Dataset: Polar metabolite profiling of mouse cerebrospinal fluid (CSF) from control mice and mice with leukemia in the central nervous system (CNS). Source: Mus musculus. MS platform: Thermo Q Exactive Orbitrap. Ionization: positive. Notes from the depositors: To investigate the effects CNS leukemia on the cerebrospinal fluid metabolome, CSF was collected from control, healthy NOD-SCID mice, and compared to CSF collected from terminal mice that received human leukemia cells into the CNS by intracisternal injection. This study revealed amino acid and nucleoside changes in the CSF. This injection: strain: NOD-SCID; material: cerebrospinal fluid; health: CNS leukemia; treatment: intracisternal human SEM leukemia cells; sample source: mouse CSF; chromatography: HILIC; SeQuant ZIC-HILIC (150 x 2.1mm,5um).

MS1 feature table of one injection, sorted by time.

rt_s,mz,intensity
178,267.118,8.0e5
178,204.050,4.6e5
178,235.118,3.8e5
178,152.070,3.2e5
178,261.060,2.8e5
178,425.238,2.7e5
180,294.053,1.9e6
180,323.086,1.8e6
180,341.125,1.4e6
180,211.071,1.4e6
180,107.060,1.1e6
180,156.078,1.1e6
180,112.112,8.0e5
180,297.161,6.1e5
180,180.076,6.1e5
180,160.042,5.7e5
180,184.097,5.2e5
180,338.087,4.9e5
180,218.175,4.8e5
180,358.112,4.7e5
180,197.063,4.3e5
180,267.049,4.3e5
180,326.143,4.2e5
180,351.081,3.8e5
180,248.102,3.6e5
180,206.092,3.4e5
180,116.107,3.1e5
180,159.149,3.1e5
180,157.049,3.1e5
180,325.150,2.9e5
180,269.084,2.8e5
180,298.139,2.7e5
181,209.092,2.5e6
181,267.097,2.5e6
181,227.066,2.5e6
181,366.074,2.3e6
181,178.097,1.3e6
181,155.088,1.3e6
181,761.991,1.2e6
181,123.050,1.2e6
181,242.066,1.0e6
181,119.060,1.0e6
181,102.128,7.6e5
181,141.102,6.4e5
181,334.149,6.2e5
181,268.960,5.6e5
181,222.061,5.2e5
181,343.122,4.8e5
181,269.076,4.6e5
181,217.107,4.6e5
181,265.070,4.2e5
181,172.116,3.8e5
181,155.134,3.6e5
181,309.107,3.4e5
181,244.117,3.3e5
181,230.138,3.3e5
181,219.076,3.2e5
181,119.089,3.1e5
181,149.100,3.0e5
181,263.102,2.7e5
181,211.060,2.4e5
181,191.164,2.1e5
183,124.052,1.5e6
183,246.169,1.0e6
183,139.050,1.0e6
183,194.027,4.3e5
183,180.113,3.5e5
183,197.044,2.9e5
183,79.042,2.7e5
183,243.133,2.5e5
183,384.771,2.2e5
184,243.097,2.2e6
184,177.066,2.2e6
184,281.112,1.3e6
184,123.051,1.3e6
184,299.123,1.3e6
184,164.082,9.8e5
184,193.061,7.9e5
184,123.019,4.9e5
184,74.060,4.3e5
184,123.061,4.2e5
184,184.181,3.7e5
184,210.196,3.3e5
184,342.129,3.3e5
184,108.044,2.9e5
184,470.296,2.8e5
184,369.092,2.5e5
184,141.055,2.2e5
184,166.090,2.1e5
186,136.039,1.9e6
186,208.108,1.7e6
186,86.060,5.4e5
186,115.050,3.5e5
186,80.049,3.3e5
186,321.105,2.7e5
186,184.080,2.5e5
188,402.211,1.7e6
188,167.092,1.7e6
188,324.064,1.1e6
188,312.070,1.1e6
188,112.039,1.0e6
188,171.149,8.8e5
188,160.087,6.3e5
188,355.004,5.8e5
188,329.097,4.6e5
188,341.043,4.1e5
188,234.087,3.8e5
188,289.055,3.6e5
188,253.118,3.6e5
188,284.076,3.6e5
188,217.118,2.5e5
189,419.015,1.7e6
189,160.097,8.5e5
189,490.109,7.6e5
189,142.620,6.9e5
189,142.086,5.4e5
189,144.102,4.9e5
189,328.977,4.3e5
189,262.201,4.2e5
189,244.013,3.9e5
189,284.232,2.9e5
189,339.081,2.7e5
191,162.112,1.3e6
191,150.058,5.7e5
191,230.102,5.1e5
191,306.107,4.8e5
191,254.065,3.2e5
191,149.013,2.8e5
191,248.185,2.7e5
191,462.077,2.7e5
191,194.045,2.6e5
191,122.071,2.2e5
191,436.341,1.9e5
192,344.097,6.6e5
192,237.911,4.3e5
192,268.175,2.2e5
194,183.076,2.2e6
194,283.092,2.2e6
194,237.086,1.9e6
194,233.914,1.7e6
194,184.060,1.6e6
194,235.912,1.5e6
194,335.084,1.3e6
194,190.107,1.0e6
194,192.086,1.0e6
194,187.079,4.9e5
194,428.275,4.8e5
194,194.092,4.5e5
194,273.107,4.3e5
194,174.102,4.3e5
194,264.107,3.9e5
194,267.144,3.7e5
194,325.102,3.3e5
194,284.123,3.3e5
194,103.955,3.2e5
194,306.117,3.2e5
194,200.111,2.6e5
194,214.107,2.6e5
194,143.154,2.3e5
196,146.081,2.4e6
196,159.076,1.8e6
196,188.091,1.2e6
196,239.138,8.7e5
196,253.081,8.1e5
196,314.086,7.0e5
196,498.041,6.0e5
196,186.112,5.7e5
196,220.107,4.6e5
196,445.159,4.2e5
196,384.139,3.2e5
196,271.128,2.8e5
196,186.123,2.7e5
196,112.076,2.5e5
196,468.033,2.5e5
196,170.092,2.4e5
196,326.134,2.3e5
196,207.124,2.2e5
197,184.108,1.8e6
197,240.086,1.4e6
197,256.128,6.2e5
197,216.050,5.1e5
197,184.084,4.0e5
197,161.071,2.8e5
197,357.128,2.3e5
197,309.155,2.1e5
197,252.086,1.8e5
199,196.108,1.7e6
199,264.125,1.6e6
199,212.102,1.4e6
199,140.070,1.4e6
199,165.065,8.7e5
199,210.039,8.1e5
199,327.118,5.9e5
199,254.113,4.0e5
199,355.144,3.2e5
199,185.044,3.1e5
199,483.076,2.6e5
199,261.144,2.5e5
199,210.057,1.9e5
200,140.082,1.2e6
200,130.050,8.7e5
200,248.112,4.4e5
200,154.086,3.3e5
200,301.136,2.7e5
200,322.055,2.3e5
200,200.164,2.2e5
200,303.118,2.1e5
200,307.037,2.1e5
202,268.081,1.2e6
202,171.084,2.7e5
202,325.054,2.2e5
203,352.140,1.4e6
203,242.113,5.1e5
203,241.118,5.0e5
203,257.065,4.4e5
203,397.140,3.7e5
203,302.086,3.6e5
203,325.119,3.6e5
203,408.166,3.5e5
203,259.128,2.9e5
203,413.137,2.9e5
203,407.182,2.8e5
203,174.149,2.8e5
203,432.122,2.7e5
203,330.117,2.7e5
205,430.125,8.1e5
205,300.091,7.5e5
205,294.098,6.6e5
205,127.081,4.9e5
205,429.101,4.8e5
205,362.124,4.5e5
205,322.129,4.5e5
205,164.067,3.9e5
205,215.055,2.7e5
205,594.039,2.6e5
205,253.139,2.2e5
205,256.100,1.7e5
207,353.159,1.2e6
207,207.074,9.3e5
207,325.128,8.5e5
207,365.112,4.3e5
207,309.098,4.3e5
207,375.108,3.9e5
207,324.109,3.2e5
207,410.145,3.2e5
208,458.129,1.0e6
208,272.060,9.7e5
208,226.118,9.3e5
208,127.082,9.1e5
208,430.098,8.2e5
208,285.125,7.4e5
208,292.119,7.3e5
208,501.168,5.2e5
208,113.064,5.0e5
208,337.177,4.6e5
208,210.087,4.0e5
208,426.140,3.9e5
208,351.144,3.8e5
208,415.151,3.3e5
208,271.063,3.1e5
208,411.177,2.7e5
208,87.092,2.6e5
208,114.066,2.4e5
208,440.147,2.3e5
208,366.118,2.0e5
208,472.914,2.0e5
210,193.078,2.4e6
210,297.107,2.1e6
210,208.081,1.9e6
210,311.087,1.0e6
210,113.066,9.9e5
210,185.103,9.4e5
210,128.083,9.3e5
210,185.080,8.4e5
210,116.070,8.0e5
210,336.128,7.8e5
210,258.096,7.7e5
210,154.061,6.6e5
210,170.044,5.7e5
210,286.103,5.7e5
210,141.004,5.6e5
210,238.071,5.3e5
210,415.114,4.8e5
210,505.981,4.8e5
210,447.103,4.4e5
210,457.133,4.2e5
210,115.123,4.2e5
210,498.878,3.8e5
210,261.107,3.6e5
210,374.108,3.3e5
210,420.166,3.2e5
210,167.074,3.2e5
210,310.102,3.0e5
210,299.095,2.8e5
210,398.108,2.7e5
210,229.099,2.4e5
210,263.069,2.2e5
210,268.092,2.0e5
211,169.060,2.0e6
211,377.162,1.9e6
211,271.109,1.8e6
211,222.097,1.7e6
211,279.058,1.4e6
211,120.068,1.4e6
211,289.065,1.1e6
211,226.071,6.6e5
211,129.066,4.8e5
211,106.086,4.5e5
211,154.073,3.9e5
211,910.847,3.7e5
211,387.055,3.7e5
211,905.891,3.3e5
211,112.050,3.3e5
211,341.115,3.0e5
211,145.069,2.4e5
211,249.086,2.1e5
211,338.134,2.0e5
213,185.024,8.0e5
213,113.038,7.2e5
213,376.165,5.1e5
213,412.126,3.4e5
213,219.097,2.7e5
213,123.040,2.6e5
213,332.097,2.6e5
213,126.066,2.5e5
213,249.144,2.4e5
213,141.138,2.2e5
215,257.112,2.5e6
215,186.089,2.3e6
215,185.101,2.0e6
215,192.081,7.5e5
215,185.158,7.4e5
215,298.091,6.1e5
215,127.050,5.3e5
215,467.909,4.3e5
215,157.078,4.1e5
215,298.111,3.4e5
215,288.069,3.2e5
215,108.044,1.6e5
216,185.099,1.7e6
216,878.875,1.1e6
216,422.976,6.0e5
216,113.077,5.4e5
216,82.052,3.7e5
216,185.064,3.3e5
216,289.102,3.1e5
216,303.118,3.1e5
216,123.084,2.9e5
216,346.112,2.6e5
216,247.128,2.4e5
216,484.900,2.1e5
216,236.083,1.8e5
218,113.074,1.9e6
218,113.040,1.0e6
218,113.103,9.9e5
218,305.141,8.5e5
218,315.118,8.1e5
218,137.046,6.7e5
218,185.026,6.0e5
218,185.161,5.9e5
218,382.069,2.9e5
218,127.058,2.5e5
218,157.072,2.5e5
218,284.123,2.4e5
218,191.048,2.1e5
218,116.045,1.8e5
219,211.088,1.3e6
219,207.076,5.3e5
219,468.903,5.3e5
219,127.092,4.7e5
219,216.019,4.3e5
219,283.103,3.8e5
219,245.065,3.4e5
219,404.081,3.1e5
219,271.044,2.9e5
219,548.009,2.4e5
219,138.066,2.0e5
221,466.906,2.4e6
221,256.081,2.1e6
221,145.072,1.1e6
221,151.061,6.8e5
221,479.944,6.3e5
221,156.077,5.7e5
221,173.044,3.2e5
221,289.072,3.1e5
221,74.097,2.1e5
223,232.154,1.9e6
223,113.076,1.7e6
223,873.920,1.4e6
223,312.129,1.1e6
223,113.103,1.1e6
223,482.905,1.0e6
223,251.083,6.6e5
223,846.903,5.5e5
223,560.041,4.2e5
223,113.059,3.7e5
223,359.108,3.5e5
223,210.092,3.1e5
223,113.083,2.9e5
223,86.096,2.7e5
